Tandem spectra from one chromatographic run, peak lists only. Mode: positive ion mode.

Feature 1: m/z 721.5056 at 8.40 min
373.2128 = 13 / 721.5067 = 100

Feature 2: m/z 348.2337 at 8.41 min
157.1000 = 4 / 187.1125 = 4 / 295.1980 = 8 / 313.2059 = 7 / 318.1977 = 5 / 331.2154 = 16 / 332.2012 = 15 / 333.2076 = 8 / 348.2333 = 100

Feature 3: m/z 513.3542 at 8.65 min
149.1284 = 7 / 299.2490 = 5 / 337.2047 = 7 / 513.3566 = 100

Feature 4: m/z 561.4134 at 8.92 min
281.1716 = 4 / 283.1888 = 7 / 337.2337 = 6 / 339.2540 = 4 / 543.4030 = 3 / 558.3586 = 3 / 559.1301 = 88 / 559.3444 = 3 / 559.4200 = 23 / 561.4123 = 100

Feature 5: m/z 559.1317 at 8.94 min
73.0455 = 1 / 223.0621 = 5 / 224.0650 = 2 / 225.0564 = 3 / 226.0550 = 2 / 227.0478 = 1 / 281.1741 = 2 / 283.0504 = 2 / 285.0128 = 3 / 287.0097 = 3 / 299.0668 = 3 / 300.0645 = 3 / 301.0615 = 2 / 301.2128 = 2 / 339.2439 = 2 / 355.0757 = 3 / 356.0715 = 3 / 357.0687 = 5 / 358.0714 = 3 / 373.0998 = 1 / 557.3632 = 1 / 559.1309 = 100

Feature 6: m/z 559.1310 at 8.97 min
225.0489 = 3 / 227.0417 = 4 / 281.1728 = 6 / 283.1833 = 7 / 287.0086 = 6 / 299.0616 = 5 / 301.0619 = 6 / 337.2284 = 4 / 339.2534 = 5 / 355.0705 = 3 / 356.0791 = 5 / 357.0673 = 6 / 358.0692 = 3 / 557.3977 = 6 / 559.1323 = 100

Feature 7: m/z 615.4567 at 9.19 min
184.8888 = 5 / 337.2427 = 5 / 399.2495 = 6 / 599.4549 = 6 / 613.4409 = 14 / 615.4584 = 100

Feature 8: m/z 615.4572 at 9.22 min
107.0847 = 7 / 165.1293 = 7 / 279.2314 = 6 / 337.2293 = 12 / 338.2318 = 8 / 339.2584 = 5 / 595.4374 = 6 / 599.4656 = 7 / 613.4481 = 16 / 615.4611 = 100

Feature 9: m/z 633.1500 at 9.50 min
223.0638 = 6 / 224.0622 = 3 / 225.0571 = 4 / 227.0391 = 3 / 282.0514 = 2 / 285.0114 = 5 / 286.0126 = 2 / 287.0071 = 2 / 299.0612 = 4 / 300.0638 = 4 / 301.0606 = 4 / 355.0711 = 7 / 356.0706 = 4 / 357.0693 = 12 / 358.0753 = 2 / 359.0270 = 2 / 359.0663 = 2 / 361.0299 = 3 / 372.1008 = 3 / 373.0996 = 3 / 430.0853 = 2 / 633.1485 = 100

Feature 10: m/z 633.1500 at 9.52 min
167.0545 = 2 / 223.0632 = 7 / 224.0652 = 4 / 225.0614 = 3 / 281.0493 = 2 / 283.0471 = 2 / 285.0089 = 3 / 286.0102 = 3 / 287.0105 = 3 / 299.0638 = 3 / 300.0634 = 3 / 301.0593 = 5 / 355.0705 = 6 / 356.0709 = 4 / 357.0688 = 10 / 358.0675 = 4 / 360.0302 = 3 / 361.0203 = 3 / 371.1020 = 2 / 372.1085 = 2 / 373.0999 = 4 / 633.1505 = 100

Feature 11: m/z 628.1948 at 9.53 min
73.0461 = 12 / 223.0648 = 51 / 224.0633 = 8 / 225.0425 = 18 / 267.0014 = 14 / 281.0518 = 14 / 285.0101 = 40 / 286.0131 = 14 / 297.0817 = 7 / 299.0627 = 49 / 300.0643 = 12 / 301.0575 = 6 / 341.0171 = 8 / 355.0715 = 100 / 356.0707 = 41 / 357.0670 = 18 / 359.0300 = 24 / 360.0336 = 9 / 371.0994 = 18 / 372.1021 = 7 / 373.0936 = 7 / 429.0906 = 8

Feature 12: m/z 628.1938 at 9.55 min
167.0596 = 10 / 223.0653 = 68 / 224.0680 = 16 / 225.0437 = 27 / 266.9995 = 17 / 281.0526 = 17 / 285.0112 = 41 / 286.0111 = 11 / 287.0064 = 9 / 299.0624 = 53 / 300.0609 = 13 / 301.0565 = 7 / 341.0177 = 13 / 355.0684 = 100 / 356.0717 = 41 / 357.0683 = 19 / 359.0305 = 31 / 360.0285 = 12 / 371.0987 = 24 / 372.1015 = 16 / 373.1009 = 11 / 429.0879 = 16

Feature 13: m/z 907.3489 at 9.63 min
515.1978 = 1 / 768.2957 = 1 / 886.3717 = 1 / 887.3749 = 1 / 907.3505 = 100

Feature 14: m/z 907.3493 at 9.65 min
661.4317 = 1 / 886.3708 = 1 / 907.3496 = 100

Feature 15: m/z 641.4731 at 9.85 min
284.8178 = 4 / 325.2106 = 6 / 359.2175 = 9 / 361.2336 = 100 / 362.2406 = 18 / 621.1344 = 4 / 641.4686 = 35

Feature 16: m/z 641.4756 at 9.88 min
80.9478 = 6 / 184.8887 = 6 / 325.2093 = 4 / 359.2212 = 7 / 361.2347 = 100 / 362.2371 = 13 / 639.3282 = 4 / 639.4538 = 6 / 641.4728 = 51

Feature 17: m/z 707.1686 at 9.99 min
223.0641 = 4 / 225.0602 = 3 / 227.0392 = 2 / 281.0545 = 2 / 284.8123 = 2 / 285.0121 = 2 / 286.0118 = 4 / 287.0064 = 2 / 299.0644 = 4 / 301.0644 = 3 / 355.0727 = 9 / 356.0734 = 8 / 357.0685 = 11 / 358.0734 = 3 / 359.0288 = 3 / 360.0295 = 2 / 361.0263 = 4 / 373.0964 = 5 / 430.0909 = 2 / 431.0883 = 3 / 705.4625 = 2 / 707.1698 = 100

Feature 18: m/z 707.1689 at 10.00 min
223.0637 = 3 / 224.0676 = 3 / 225.0592 = 3 / 227.0478 = 3 / 283.0516 = 2 / 285.0124 = 2 / 286.0110 = 2 / 287.0083 = 3 / 299.0616 = 4 / 300.0647 = 2 / 301.0615 = 5 / 302.0606 = 2 / 355.0699 = 7 / 356.0721 = 7 / 357.0689 = 11 / 358.0673 = 3 / 359.0288 = 3 / 360.0299 = 2 / 361.0247 = 4 / 373.0987 = 3 / 431.0878 = 2 / 707.1685 = 100

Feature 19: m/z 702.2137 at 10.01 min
167.0547 = 9 / 223.0641 = 43 / 225.0449 = 17 / 267.0022 = 12 / 281.0531 = 13 / 285.0110 = 33 / 297.0842 = 12 / 299.0622 = 48 / 300.0624 = 13 / 301.0615 = 8 / 341.0208 = 15 / 355.0702 = 100 / 356.0698 = 37 / 357.0686 = 23 / 359.0291 = 34 / 360.0286 = 13 / 361.0278 = 9 / 371.1011 = 30 / 372.1029 = 11 / 429.0891 = 22 / 430.0918 = 11 / 445.1240 = 11

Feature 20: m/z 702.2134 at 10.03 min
73.0473 = 10 / 223.0646 = 37 / 224.0621 = 7 / 225.0435 = 17 / 267.0004 = 9 / 281.0538 = 14 / 285.0101 = 23 / 297.0826 = 6 / 299.0623 = 30 / 300.0665 = 11 / 301.0574 = 8 / 341.0203 = 14 / 355.0717 = 100 / 356.0697 = 26 / 357.0689 = 16 / 358.0715 = 6 / 359.0303 = 42 / 360.0293 = 14 / 361.0291 = 7 / 371.0995 = 25 / 429.0867 = 17 / 430.0902 = 11

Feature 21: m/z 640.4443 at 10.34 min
171.0154 = 5 / 197.0766 = 5 / 640.4445 = 100

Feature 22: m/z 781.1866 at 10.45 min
167.0552 = 4 / 223.0650 = 9 / 285.0134 = 5 / 287.0090 = 3 / 297.0834 = 4 / 299.0661 = 6 / 300.0684 = 5 / 301.0599 = 4 / 341.0176 = 5 / 343.0160 = 3 / 355.0715 = 16 / 356.0703 = 16 / 357.0692 = 17 / 358.0672 = 6 / 359.0317 = 7 / 360.0272 = 7 / 361.0273 = 6 / 371.1014 = 8 / 373.0977 = 6 / 374.1010 = 3 / 431.0883 = 3 / 781.1886 = 100

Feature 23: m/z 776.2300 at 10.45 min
149.0453 = 10 / 167.0552 = 10 / 223.0652 = 29 / 281.0521 = 16 / 285.0103 = 23 / 286.0089 = 8 / 297.0857 = 9 / 299.0622 = 44 / 300.0642 = 12 / 341.0183 = 9 / 355.0708 = 100 / 356.0708 = 38 / 357.0679 = 20 / 359.0294 = 37 / 360.0312 = 13 / 361.0284 = 7 / 371.1023 = 36 / 372.1022 = 14 / 373.0899 = 9 / 429.0900 = 26 / 430.0910 = 13 / 445.1174 = 9

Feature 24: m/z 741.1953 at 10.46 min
73.0455 = 12 / 147.0668 = 14 / 149.0457 = 20 / 164.9216 = 18 / 167.0555 = 40 / 221.0843 = 17 / 225.0437 = 25 / 239.0939 = 33 / 281.0512 = 27 / 282.0532 = 14 / 285.0112 = 10 / 299.0626 = 100 / 300.0626 = 20 / 301.0622 = 16 / 341.0185 = 20 / 344.9767 = 22 / 355.0706 = 38 / 359.0283 = 50 / 360.0294 = 14 / 361.0281 = 11 / 415.0400 = 27 / 429.0888 = 11

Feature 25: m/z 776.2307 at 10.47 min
149.0449 = 11 / 223.0649 = 35 / 224.0665 = 7 / 225.0430 = 8 / 281.0505 = 15 / 285.0106 = 24 / 297.0822 = 11 / 299.0624 = 43 / 300.0640 = 9 / 341.0186 = 16 / 355.0708 = 100 / 356.0714 = 35 / 357.0684 = 15 / 359.0297 = 38 / 360.0277 = 11 / 361.0296 = 11 / 371.1015 = 27 / 372.1015 = 13 / 373.0912 = 8 / 429.0890 = 25 / 431.0854 = 7 / 445.1212 = 12

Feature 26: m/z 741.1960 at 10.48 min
147.0653 = 17 / 149.0447 = 28 / 150.0448 = 9 / 164.9207 = 13 / 167.0569 = 26 / 221.0863 = 12 / 225.0442 = 15 / 239.0966 = 30 / 281.0503 = 28 / 282.0570 = 9 / 285.0137 = 10 / 299.0634 = 100 / 300.0614 = 30 / 301.0614 = 16 / 341.0170 = 18 / 344.9762 = 11 / 355.0732 = 20 / 359.0288 = 69 / 360.0299 = 18 / 361.0315 = 12 / 415.0383 = 28 / 429.0897 = 18

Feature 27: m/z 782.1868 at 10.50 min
176.0271 = 4 / 190.9047 = 4 / 285.0103 = 7 / 287.0052 = 6 / 299.0654 = 12 / 300.0636 = 4 / 301.0609 = 8 / 341.0166 = 4 / 342.7764 = 8 / 343.0163 = 5 / 355.0670 = 9 / 356.0694 = 10 / 357.0636 = 11 / 358.0673 = 4 / 359.0629 = 5 / 360.0312 = 4 / 361.0311 = 9 / 362.0228 = 8 / 400.7322 = 4 / 430.0868 = 4 / 782.1868 = 100

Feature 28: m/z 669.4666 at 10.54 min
133.0856 = 5 / 164.9203 = 4 / 284.8171 = 9 / 309.1748 = 4 / 622.0239 = 8 / 669.4664 = 100

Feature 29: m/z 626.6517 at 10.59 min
190.9018 = 6 / 255.1185 = 4 / 343.2232 = 4 / 355.0753 = 6 / 356.0748 = 4 / 359.0186 = 4 / 393.9724 = 4 / 394.9729 = 7 / 415.9633 = 4 / 456.9852 = 6 / 458.0006 = 4 / 477.0026 = 4 / 477.9995 = 6 / 478.9911 = 6 / 479.9923 = 6 / 541.0080 = 20 / 542.0126 = 6 / 560.0153 = 5 / 622.0288 = 4 / 623.0320 = 100 / 624.0346 = 84 / 625.0408 = 10

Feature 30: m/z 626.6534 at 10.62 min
190.9039 = 5 / 206.9693 = 3 / 284.8118 = 3 / 299.0689 = 4 / 355.0723 = 5 / 356.0710 = 4 / 414.9765 = 4 / 416.9768 = 3 / 456.9852 = 4 / 477.9936 = 4 / 478.9938 = 6 / 479.9940 = 3 / 540.0164 = 4 / 541.0081 = 12 / 542.0098 = 5 / 559.0223 = 6 / 560.0146 = 3 / 622.0238 = 4 / 623.0322 = 94 / 624.0338 = 100 / 625.0406 = 15

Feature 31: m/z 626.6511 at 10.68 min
80.9458 = 4 / 123.0438 = 5 / 190.9037 = 10 / 223.0629 = 4 / 285.0103 = 9 / 289.9425 = 5 / 351.9575 = 4 / 355.0746 = 12 / 356.0700 = 5 / 413.9840 = 7 / 415.9800 = 4 / 476.9956 = 5 / 477.9954 = 4 / 478.9822 = 6 / 479.9898 = 4 / 541.0090 = 18 / 542.0142 = 14 / 559.0147 = 5 / 622.0277 = 5 / 623.0323 = 100 / 624.0327 = 87 / 625.0328 = 11

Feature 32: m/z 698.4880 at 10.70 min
117.9625 = 5 / 124.0877 = 6 / 147.0080 = 5 / 149.0511 = 6 / 190.9010 = 12 / 285.0082 = 5 / 342.7757 = 5 / 355.0752 = 9 / 698.4864 = 100

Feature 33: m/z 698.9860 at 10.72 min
184.8908 = 9 / 190.9036 = 10 / 197.0795 = 7 / 299.0654 = 12 / 355.0699 = 9 / 359.0369 = 6 / 371.0992 = 11 / 698.9887 = 100

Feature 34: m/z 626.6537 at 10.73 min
190.9019 = 4 / 223.0625 = 5 / 285.0089 = 3 / 299.0632 = 3 / 339.1899 = 3 / 355.0724 = 14 / 393.9717 = 5 / 416.9659 = 3 / 456.9921 = 5 / 477.9919 = 8 / 478.9922 = 7 / 541.0121 = 13 / 559.0223 = 9 / 622.0275 = 4 / 623.0341 = 100 / 624.0341 = 80 / 625.0317 = 7

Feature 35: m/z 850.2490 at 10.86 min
167.0566 = 7 / 223.0648 = 26 / 281.0526 = 11 / 285.0091 = 12 / 297.0841 = 6 / 299.0629 = 32 / 300.0640 = 6 / 341.0161 = 12 / 355.0711 = 100 / 356.0725 = 28 / 357.0692 = 17 / 359.0296 = 26 / 360.0272 = 11 / 361.0289 = 6 / 371.1020 = 38 / 372.1023 = 14 / 373.0912 = 10 / 429.0904 = 25 / 430.0914 = 14 / 431.0867 = 8 / 445.1201 = 9 / 446.1177 = 6

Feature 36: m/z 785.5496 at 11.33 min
123.0437 = 6 / 197.0792 = 6 / 211.0962 = 8 / 281.0946 = 6 / 295.1481 = 6 / 329.2552 = 7 / 785.5500 = 100

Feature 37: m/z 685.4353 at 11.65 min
685.4354 = 100 / 685.5489 = 1 / 685.7532 = 1

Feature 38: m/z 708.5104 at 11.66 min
132.9885 = 5 / 189.0503 = 6 / 269.1359 = 5 / 305.1297 = 5 / 375.1523 = 5 / 439.2033 = 18 / 440.2103 = 8 / 495.2690 = 84 / 496.2675 = 18 / 497.2728 = 8 / 515.9835 = 5 / 551.3302 = 100 / 552.3334 = 29 / 553.3251 = 5 / 607.3925 = 98 / 608.3926 = 53 / 609.3989 = 15 / 663.4502 = 64 / 664.4548 = 42 / 665.4622 = 6

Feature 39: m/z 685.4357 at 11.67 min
685.2974 = 1 / 685.4362 = 100

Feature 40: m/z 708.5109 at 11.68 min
147.0074 = 3 / 181.0863 = 3 / 357.1530 = 3 / 439.2093 = 16 / 440.2071 = 4 / 495.2666 = 74 / 496.2689 = 30 / 551.2601 = 4 / 551.3300 = 97 / 552.3309 = 34 / 553.3393 = 8 / 607.3934 = 100 / 608.3942 = 42 / 609.3992 = 11 / 663.4548 = 86 / 664.4559 = 36 / 665.4603 = 9

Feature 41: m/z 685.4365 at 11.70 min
685.4355 = 100

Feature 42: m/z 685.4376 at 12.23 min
158.9635 = 5 / 176.0619 = 4 / 191.0339 = 4 / 211.0999 = 4 / 216.9220 = 11 / 226.9485 = 6 / 269.1740 = 4 / 683.3547 = 4 / 683.6243 = 7 / 685.4362 = 100

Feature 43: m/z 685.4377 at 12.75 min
137.0588 = 6 / 158.9654 = 13 / 175.0365 = 8 / 216.9236 = 8 / 226.9543 = 13 / 267.1183 = 5 / 305.0273 = 4 / 311.0092 = 5 / 685.4344 = 100

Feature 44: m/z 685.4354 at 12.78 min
107.9656 = 7 / 158.9631 = 13 / 161.0189 = 8 / 216.9203 = 9 / 226.9522 = 11 / 241.0099 = 6 / 243.9412 = 7 / 267.1215 = 7 / 546.9684 = 6 / 683.3835 = 6 / 685.4326 = 100

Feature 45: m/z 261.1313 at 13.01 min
121.0852 = 5 / 204.0613 = 8 / 259.1135 = 8 / 261.1316 = 100

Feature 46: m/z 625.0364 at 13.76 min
477.9898 = 5 / 540.0065 = 12 / 558.0173 = 4 / 622.0285 = 100 / 623.0317 = 19

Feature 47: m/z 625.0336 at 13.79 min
477.9889 = 4 / 540.0064 = 12 / 558.0173 = 4 / 622.0291 = 100 / 623.0314 = 19

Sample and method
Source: Homo sapiens
Acquired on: maXis
Study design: Human plasma from a cohort with HIV, AIDS and depression, plus healthy participants, was profiled to test a low-biomass untargeted metabolomics protocol. Groups are defined by health status, and extraction blanks are included.
Sample: extract: ethanol-water (9:1); material: blood plasma; method: C18 reverse phase, positive ESI, Bruker maXis Impact HD; clinical group: AIDS
Dataset: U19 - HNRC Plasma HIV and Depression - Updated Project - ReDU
